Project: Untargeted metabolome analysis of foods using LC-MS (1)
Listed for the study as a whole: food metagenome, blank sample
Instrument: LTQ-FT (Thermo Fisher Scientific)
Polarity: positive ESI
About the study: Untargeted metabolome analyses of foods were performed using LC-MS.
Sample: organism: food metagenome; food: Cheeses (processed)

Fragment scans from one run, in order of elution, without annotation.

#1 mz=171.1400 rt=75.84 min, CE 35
# ProductMz|RelativeIntensity
135.004|6
153.002|100

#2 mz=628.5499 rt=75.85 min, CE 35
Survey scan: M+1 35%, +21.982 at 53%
# ProductMz|RelativeIntensity
355.287|73
383.446|60
523.428|100
610.327|4

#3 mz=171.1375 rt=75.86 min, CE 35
# ProductMz|RelativeIntensity
135.032|7
152.997|100

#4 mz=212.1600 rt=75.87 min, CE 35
# ProductMz|RelativeIntensity
114.992|5
152.005|10
155.949|9
176.163|5
183.050|10
184.181|34
194.135|58
195.013|100
203.180|17

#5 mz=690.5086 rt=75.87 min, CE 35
# ProductMz|RelativeIntensity
369.012|4
549.585|100

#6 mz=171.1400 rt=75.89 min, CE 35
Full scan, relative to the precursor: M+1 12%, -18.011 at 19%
# ProductMz|RelativeIntensity
135.116|7
152.973|100

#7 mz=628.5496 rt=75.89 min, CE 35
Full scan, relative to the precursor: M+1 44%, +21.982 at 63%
# ProductMz|RelativeIntensity
355.366|82
383.357|44
411.375|5
475.305|5
523.465|100
588.876|5
610.324|4
611.366|5

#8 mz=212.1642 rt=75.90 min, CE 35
# ProductMz|RelativeIntensity
82.024|8
133.882|6
154.178|9
166.071|30
171.120|15
176.168|11
183.984|69
191.146|10
195.088|100

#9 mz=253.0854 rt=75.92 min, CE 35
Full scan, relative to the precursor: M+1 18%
# ProductMz|RelativeIntensity
151.009|100
152.908|4
177.006|5
179.061|4
183.117|4
196.976|18
209.966|5
217.069|19
224.195|5
225.061|20
235.171|51
238.006|26
244.200|9

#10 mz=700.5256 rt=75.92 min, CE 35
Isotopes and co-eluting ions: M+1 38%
# ProductMz|RelativeIntensity
337.387|18
338.372|7
364.302|100
365.342|31
683.717|11

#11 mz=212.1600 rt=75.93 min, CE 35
# ProductMz|RelativeIntensity
126.164|6
127.851|5
166.156|12
176.153|9
182.056|6
184.082|29
194.067|43
195.002|100
197.215|11

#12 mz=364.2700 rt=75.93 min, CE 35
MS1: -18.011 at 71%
# ProductMz|RelativeIntensity
121.157|4
195.163|6
266.327|8
277.051|5
278.261|8
285.065|4
328.785|8
346.295|100
347.039|7
355.409|9

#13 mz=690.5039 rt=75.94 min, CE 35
# ProductMz|RelativeIntensity
549.611|100

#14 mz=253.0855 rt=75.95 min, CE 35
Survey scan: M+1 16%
# ProductMz|RelativeIntensity
128.891|18
131.037|5
147.051|7
150.972|100
181.197|6
185.216|6
192.988|5
195.242|5
211.263|15
217.001|47
225.145|12
235.086|83

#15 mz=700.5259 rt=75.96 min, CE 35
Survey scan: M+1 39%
# ProductMz|RelativeIntensity
337.312|19
338.311|5
364.329|100
365.351|40
682.586|8
683.633|7

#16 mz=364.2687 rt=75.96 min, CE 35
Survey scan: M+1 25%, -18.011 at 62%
# ProductMz|RelativeIntensity
106.992|16
131.057|7
215.042|13
223.257|5
277.176|24
309.146|70
310.968|7
327.965|15
328.662|36
346.124|100
346.737|25

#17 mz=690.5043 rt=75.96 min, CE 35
# ProductMz|RelativeIntensity
386.403|6
549.448|100
625.291|9

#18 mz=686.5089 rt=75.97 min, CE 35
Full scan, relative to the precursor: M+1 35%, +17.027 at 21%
# ProductMz|RelativeIntensity
246.777|8
337.340|21
350.344|100
442.386|5
589.640|5
631.428|4
632.640|8
639.558|18
640.309|6
643.273|8
667.771|6
668.835|14

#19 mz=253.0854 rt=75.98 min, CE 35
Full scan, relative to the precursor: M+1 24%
# ProductMz|RelativeIntensity
94.923|7
103.108|10
123.023|13
128.891|14
151.083|100
151.989|28
162.036|6
165.891|5
179.167|9
195.120|4
197.024|7
224.959|29
231.844|25
235.059|71
237.986|58

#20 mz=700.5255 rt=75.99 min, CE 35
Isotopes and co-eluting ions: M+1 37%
# ProductMz|RelativeIntensity
337.314|21
338.297|8
364.283|100
365.360|35
682.640|4

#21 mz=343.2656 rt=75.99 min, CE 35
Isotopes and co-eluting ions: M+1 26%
# ProductMz|RelativeIntensity
325.317|100

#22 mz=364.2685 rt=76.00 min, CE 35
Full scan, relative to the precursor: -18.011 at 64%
# ProductMz|RelativeIntensity
147.058|8
155.142|10
156.925|7
174.986|8
176.928|7
183.024|6
189.121|10
204.966|18
231.245|8
237.156|7
251.245|15
279.097|6
295.107|7
304.979|6
314.744|7
329.054|13
330.872|7
346.353|100
347.193|24
349.274|30
355.336|22
355.941|11

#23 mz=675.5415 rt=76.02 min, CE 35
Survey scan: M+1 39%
# ProductMz|RelativeIntensity
210.884|5
306.237|42
358.844|11
484.875|21
513.318|46
554.742|30
584.461|15
590.057|25
617.303|55
638.867|7
657.599|100
666.411|6

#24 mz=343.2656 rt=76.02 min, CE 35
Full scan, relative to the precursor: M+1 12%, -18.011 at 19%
# ProductMz|RelativeIntensity
307.229|5
325.329|100

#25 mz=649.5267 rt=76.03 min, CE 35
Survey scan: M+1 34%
# ProductMz|RelativeIntensity
185.169|24
219.217|53
247.086|14
269.086|64
318.307|100
348.834|14
374.332|29
396.170|32
422.943|20
436.308|16
456.894|14
467.428|29
509.696|49
520.870|43
614.083|26
614.882|33
632.507|21

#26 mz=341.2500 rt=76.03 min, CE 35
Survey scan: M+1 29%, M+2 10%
# ProductMz|RelativeIntensity
323.333|100

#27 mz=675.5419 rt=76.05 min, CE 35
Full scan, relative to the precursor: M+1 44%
# ProductMz|RelativeIntensity
274.055|28
315.272|12
387.290|69
414.143|47
513.473|24
643.718|23
657.530|100

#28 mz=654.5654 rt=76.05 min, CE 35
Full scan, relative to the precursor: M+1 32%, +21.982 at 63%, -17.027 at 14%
# ProductMz|RelativeIntensity
237.241|9
353.296|13
355.254|47
381.334|5
383.316|54
437.408|8
439.372|4
540.326|9
549.625|100
560.743|27
571.734|12
575.542|7
597.002|22
607.550|4
628.045|13
636.900|19
637.670|16

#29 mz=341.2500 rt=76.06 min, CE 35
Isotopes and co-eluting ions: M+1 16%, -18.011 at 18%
# ProductMz|RelativeIntensity
322.760|10
323.372|100
332.926|6

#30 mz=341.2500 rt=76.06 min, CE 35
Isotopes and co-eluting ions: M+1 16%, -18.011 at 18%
# ProductMz|RelativeIntensity
325.262|100

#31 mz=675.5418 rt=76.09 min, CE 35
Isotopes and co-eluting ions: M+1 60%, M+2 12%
# ProductMz|RelativeIntensity
252.911|9
275.236|18
314.354|16
318.891|12
339.274|14
355.194|16
359.260|11
401.160|18
513.454|54
514.361|20
533.815|52
566.318|10
571.608|12
610.047|15
615.249|33
619.364|13
639.195|15
640.037|20
655.433|43
656.458|19
657.629|100
658.369|15

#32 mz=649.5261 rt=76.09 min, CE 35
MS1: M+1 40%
# ProductMz|RelativeIntensity
184.103|7
263.222|11
351.127|6
395.201|4
446.828|9
450.172|5
479.287|9
493.552|12
509.437|63
520.149|8
531.090|40
537.035|9
555.969|4
568.683|100
569.612|49
597.548|8
598.775|7
614.069|7
615.261|4
632.636|53

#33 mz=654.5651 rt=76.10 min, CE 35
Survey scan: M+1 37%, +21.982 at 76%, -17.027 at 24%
# ProductMz|RelativeIntensity
355.345|100
381.469|14
383.416|8
397.089|5
409.346|45
512.751|5
549.485|99
613.669|22
628.498|4
636.397|5
637.671|25

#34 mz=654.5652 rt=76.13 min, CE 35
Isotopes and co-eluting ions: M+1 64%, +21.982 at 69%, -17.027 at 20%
# ProductMz|RelativeIntensity
355.372|79
381.443|19
383.382|22
409.459|48
466.946|4
549.491|100
615.901|5
636.211|9
637.388|20

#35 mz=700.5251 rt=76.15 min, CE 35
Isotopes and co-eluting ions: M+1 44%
# ProductMz|RelativeIntensity
337.357|27
364.316|100
682.430|12

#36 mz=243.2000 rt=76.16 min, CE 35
# ProductMz|RelativeIntensity
98.910|10
207.114|77
225.034|100

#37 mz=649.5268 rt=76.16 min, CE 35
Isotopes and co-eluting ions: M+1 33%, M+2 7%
# ProductMz|RelativeIntensity
184.023|65
219.081|8
234.828|12
247.075|27
318.245|15
369.121|7
426.708|7
509.515|100
523.894|7
526.940|18
535.230|7
554.274|12
564.429|16
568.767|45
587.094|12
592.432|36
594.470|15
612.106|6
614.152|17
615.364|7
630.172|19
632.350|35

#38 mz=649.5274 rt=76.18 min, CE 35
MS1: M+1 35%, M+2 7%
# ProductMz|RelativeIntensity
183.942|100
433.494|5
465.103|4
491.749|8
536.125|4
584.038|14
599.947|6
631.496|12
632.490|17

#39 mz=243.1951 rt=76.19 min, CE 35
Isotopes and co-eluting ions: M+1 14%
# ProductMz|RelativeIntensity
98.899|12
189.085|6
207.104|60
225.044|100

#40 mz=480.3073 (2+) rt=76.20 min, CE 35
# ProductMz|RelativeIntensity
153.122|5
299.384|5
339.410|100
462.169|8

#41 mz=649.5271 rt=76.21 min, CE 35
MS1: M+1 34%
# ProductMz|RelativeIntensity
183.877|98
351.109|37
389.056|17
415.061|8
485.027|9
501.017|19
547.165|13
561.877|52
584.435|21
587.762|25
603.272|23
631.561|100
641.357|28

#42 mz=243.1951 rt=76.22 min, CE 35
# ProductMz|RelativeIntensity
189.122|7
207.118|79
225.036|100

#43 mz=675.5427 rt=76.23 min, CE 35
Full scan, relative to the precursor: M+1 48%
# ProductMz|RelativeIntensity
419.439|34
456.334|48
484.195|14
493.191|34
499.437|27
535.517|91
562.474|16
578.303|14
590.116|20
592.354|52
614.172|31
622.550|7
632.536|43
640.107|36
658.345|100
658.999|55

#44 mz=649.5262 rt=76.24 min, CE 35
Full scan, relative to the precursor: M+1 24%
# ProductMz|RelativeIntensity
184.096|100
221.165|4
258.865|7
346.084|8
389.394|8
466.702|5
480.752|8
494.740|9
506.607|10
508.546|5
524.245|4
547.257|14
614.898|6
631.374|38

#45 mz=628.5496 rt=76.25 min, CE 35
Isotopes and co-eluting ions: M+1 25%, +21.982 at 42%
# ProductMz|RelativeIntensity
327.098|5
355.358|77
383.416|50
523.470|100
589.216|16
611.278|9

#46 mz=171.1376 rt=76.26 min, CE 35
# ProductMz|RelativeIntensity
135.088|6
153.011|100

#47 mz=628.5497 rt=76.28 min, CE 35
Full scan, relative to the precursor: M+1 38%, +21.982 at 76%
# ProductMz|RelativeIntensity
327.671|8
383.156|19
433.179|7
494.361|7
506.194|20
523.597|100
541.103|9
554.335|39
592.139|9

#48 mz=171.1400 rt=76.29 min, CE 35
# ProductMz|RelativeIntensity
135.105|7
153.076|100

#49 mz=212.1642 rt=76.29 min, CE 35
# ProductMz|RelativeIntensity
87.112|6
142.185|5
153.937|6
164.066|6
170.797|11
193.972|14
195.066|100
198.215|10

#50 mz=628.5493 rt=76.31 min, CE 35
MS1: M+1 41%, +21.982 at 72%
# ProductMz|RelativeIntensity
355.419|81
383.426|57
475.310|9
476.299|4
523.524|100
531.169|5
610.321|9

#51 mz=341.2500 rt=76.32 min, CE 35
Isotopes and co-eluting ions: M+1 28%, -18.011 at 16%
# ProductMz|RelativeIntensity
135.074|4
323.351|100

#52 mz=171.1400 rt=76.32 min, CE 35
# ProductMz|RelativeIntensity
135.087|6
152.967|100

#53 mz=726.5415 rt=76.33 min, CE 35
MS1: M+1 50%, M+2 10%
# ProductMz|RelativeIntensity
337.180|21
339.314|4
388.393|9
390.357|100
404.184|8
522.859|5
585.481|25
688.503|6
698.356|5
708.748|11

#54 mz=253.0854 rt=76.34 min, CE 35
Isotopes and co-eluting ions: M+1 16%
# ProductMz|RelativeIntensity
120.991|4
128.858|15
139.094|6
151.007|100
152.079|10
167.074|12
179.052|10
185.067|4
197.165|11
205.904|5
207.029|7
209.168|6
211.155|6
217.272|27
225.176|25
235.146|61
236.098|4
237.975|18

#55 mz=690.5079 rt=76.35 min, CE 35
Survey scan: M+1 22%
# ProductMz|RelativeIntensity
549.597|100
598.734|6

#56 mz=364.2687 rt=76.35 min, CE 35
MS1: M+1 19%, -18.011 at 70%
# ProductMz|RelativeIntensity
110.914|8
123.164|11
149.141|11
151.046|4
159.113|14
173.199|5
201.215|7
223.044|4
241.177|7
253.088|5
266.739|11
283.061|4
317.962|8
323.358|13
328.922|42
346.342|100
356.061|49

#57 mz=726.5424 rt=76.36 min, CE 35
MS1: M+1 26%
# ProductMz|RelativeIntensity
339.341|5
355.346|7
390.301|100
392.689|6
463.499|8
508.078|5
549.592|11
576.743|11
592.141|5
658.268|12
682.767|6
707.087|4
708.237|27
709.224|8

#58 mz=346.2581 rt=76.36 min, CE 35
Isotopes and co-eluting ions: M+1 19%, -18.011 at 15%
# ProductMz|RelativeIntensity
165.131|18
174.157|12
178.853|18
186.984|11
193.130|13
195.213|11
206.086|39
213.092|10
229.784|57
238.854|12
251.283|11
267.089|14
272.269|24
275.315|100
293.251|100
297.218|27
310.201|48
310.943|16
315.291|15
327.693|25
328.308|22
329.185|42

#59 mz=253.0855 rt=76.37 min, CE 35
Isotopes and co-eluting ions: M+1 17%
# ProductMz|RelativeIntensity
86.881|5
104.931|5
128.985|14
138.893|7
147.140|7
151.040|100
155.005|7
161.104|5
163.021|5
166.136|4
169.117|22
177.036|6
179.007|16
197.151|23
216.189|4
217.201|24
225.139|31
232.061|13
235.189|80
237.996|44
251.119|17
253.087|83

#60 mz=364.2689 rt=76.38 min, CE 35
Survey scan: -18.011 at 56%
# ProductMz|RelativeIntensity
110.981|11
112.870|43
114.977|13
122.956|10
131.148|7
139.160|13
153.153|13
155.183|12
167.199|22
181.030|13
203.007|19
209.173|15
241.031|22
274.730|18
279.258|13
297.172|6
304.300|12
310.307|11
328.979|34
345.212|13
346.201|100
347.272|74

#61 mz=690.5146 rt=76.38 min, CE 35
# ProductMz|RelativeIntensity
549.540|100
601.489|6
655.224|8

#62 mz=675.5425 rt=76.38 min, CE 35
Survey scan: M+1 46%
# ProductMz|RelativeIntensity
233.264|55
425.866|73
458.196|18
495.910|19
522.541|26
535.557|100
574.225|34
599.897|34
616.572|19
623.002|21
630.099|89
658.457|37

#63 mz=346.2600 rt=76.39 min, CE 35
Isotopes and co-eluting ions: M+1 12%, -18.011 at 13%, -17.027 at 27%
# ProductMz|RelativeIntensity
118.897|6
133.069|7
141.130|6
144.967|8
147.024|9
155.193|4
163.063|5
165.161|7
169.183|41
193.139|14
205.198|8
223.030|4
227.040|21
235.266|6
281.906|8
289.102|10
292.973|18
297.114|16
311.210|19
315.283|34
328.300|100
328.970|34
